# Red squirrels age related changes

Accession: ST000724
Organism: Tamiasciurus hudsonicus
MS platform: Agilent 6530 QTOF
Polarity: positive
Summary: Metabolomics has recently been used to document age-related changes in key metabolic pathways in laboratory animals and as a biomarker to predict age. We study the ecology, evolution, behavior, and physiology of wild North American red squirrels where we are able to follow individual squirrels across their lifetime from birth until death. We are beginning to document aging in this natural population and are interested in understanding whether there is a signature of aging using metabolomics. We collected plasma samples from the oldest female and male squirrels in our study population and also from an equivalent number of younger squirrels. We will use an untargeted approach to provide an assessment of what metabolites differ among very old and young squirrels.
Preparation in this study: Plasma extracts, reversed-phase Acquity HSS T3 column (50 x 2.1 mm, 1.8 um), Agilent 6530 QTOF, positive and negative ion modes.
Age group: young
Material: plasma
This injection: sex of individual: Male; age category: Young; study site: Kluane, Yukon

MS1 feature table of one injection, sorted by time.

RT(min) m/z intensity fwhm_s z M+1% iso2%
7.88 188.128 4.2e3 4 1 18 -
7.91 187.096 7.4e3 5 - - -
7.91 239.091 6.1e3 5 - - -
8.01 319.078 4.3e3 4 1 19 -
8.01 241.105 4.3e3 8 1 16 -
8.06 371.227 6.8e3 4 1 17 -
8.06 286.212 4.8e3 4 - - -
8.06 308.152 4.2e3 8 - - -
8.06 407.219 3.2e3 4 1 23 -
8.07 388.254 7.0e3 4 1 23 -
8.07 128.107 4.4e3 9 - - -
8.09 414.103 3.8e3 6 1 20 -
8.11 247.109 1.6e4 6 1 16 6
8.12 269.092 8.7e3 5 1 19 -
8.12 267.157 3.1e3 5 - - -
8.16 195.113 3.8e3 5 - - -
8.19 215.175 5.7e3 5 1 15 -
8.31 251.104 8.8e3 4 1 19 58
8.32 273.085 5.3e3 5 1 17 54
8.36 185.115 1.0e4 5 - - -
8.41 599.195 7.4e3 5 1 28 12
8.41 226.105 3.7e3 4 - - -
8.41 204.124 3.5e3 9 - - -
8.42 226.107 3.4e3 9 - - -
8.45 192.123 3.9e3 6 - - -
8.46 175.097 1.2e4 5 1 11 -
8.46 171.102 6.9e3 6 1 15 -
8.46 83.086 6.2e3 6 - - -
8.46 127.539 5.2e3 6 - - -
8.46 139.075 4.4e3 5 - - -
8.46 387.133 3.6e3 4 - - -
8.46 270.043 3.6e3 6 - - -
8.47 111.081 5.3e3 5 1 10 -
8.47 213.046 4.7e3 6 - - -
8.47 219.062 3.0e3 5 - - -
8.47 267.157 7.0e3 5 1 17 -
8.58 176.071 1.3e4 5 - - -
8.61 198.054 3.5e3 4 - - -
8.63 182.565 1.9e4 9 2 30 -
8.63 203.079 5.6e3 9 - - -
8.64 213.566 3.6e3 9 - - -
8.64 473.115 3.0e3 8 - - -
8.65 386.636 8.0e3 6 - - -
8.66 271.088 9.1e3 4 1 22 -
8.66 347.150 6.8e3 5 1 24 -
8.66 297.149 6.7e3 5 1 26 -
8.66 885.332 5.0e3 4 2 115 -
8.66 237.128 4.7e3 3 - - -
8.66 221.132 4.6e3 6 - - -
8.66 737.253 4.5e3 6 1 48 32
8.66 203.080 4.4e3 4 2 33 -
8.66 675.278 3.2e3 4 1 44 -
8.67 539.192 1.8e4 6 2 76 -
8.67 299.165 1.2e4 5 1 23 -
8.67 301.145 6.8e3 5 1 26 -
8.67 747.209 4.7e3 6 1 50 -
8.67 447.075 3.3e3 8 1 29 -
8.67 366.126 1.8e4 7 2 43 -
8.67 366.624 8.1e3 7 - - -
8.67 385.106 7.2e3 5 1 26 -
8.68 387.137 4.6e3 6 2 28 -
8.69 199.096 3.4e3 7 - - -
8.69 741.241 3.1e3 7 - - -
8.70 431.103 5.3e3 10 1 28 -
8.71 212.089 1.1e4 6 - - -
8.71 234.079 9.2e3 9 2 28 -
8.71 427.091 8.0e3 8 - - -
8.71 773.230 4.4e3 8 1 51 43
8.72 181.084 3.8e3 9 - - -
8.73 269.140 6.1e3 4 - - -
8.73 213.110 4.2e3 5 - - -
8.74 225.111 4.3e3 5 - - -
8.74 211.097 4.2e3 4 - - -
8.77 228.063 6.2e3 5 - - -
8.77 206.082 5.2e3 5 - - -
8.77 131.050 5.2e3 5 - - -
8.81 313.109 6.6e3 5 1 25 -
8.82 335.091 5.9e3 5 1 20 -
8.87 437.237 2.0e4 4 1 20 5
8.87 432.281 8.5e3 4 1 21 -
8.87 415.254 5.8e3 4 1 22 -
8.89 241.105 4.9e3 7 - - -
8.92 238.108 3.5e3 5 - - -
8.92 269.171 3.1e3 4 - - -
8.97 494.217 1.0e4 6 1 27 10
9.05 289.175 3.6e3 6 1 19 -
9.07 143.107 1.6e4 5 1 11 -
9.07 125.096 1.4e4 5 - - -
9.07 285.149 1.8e4 5 1 23 5
9.07 366.192 1.6e4 5 1 24 -
9.07 241.157 7.5e3 5 1 22 -
9.07 719.304 6.9e3 4 1 45 -
9.07 97.101 5.2e3 5 - - -
9.07 531.257 3.4e3 4 1 36 -
9.08 235.088 6.0e3 5 2 28 -
9.08 349.165 3.6e3 5 1 33 -
9.08 205.569 3.2e3 5 - - -
9.32 197.081 3.3e3 6 - - -
9.43 427.197 4.0e3 5 1 25 -
9.44 212.094 5.9e3 6 - - -
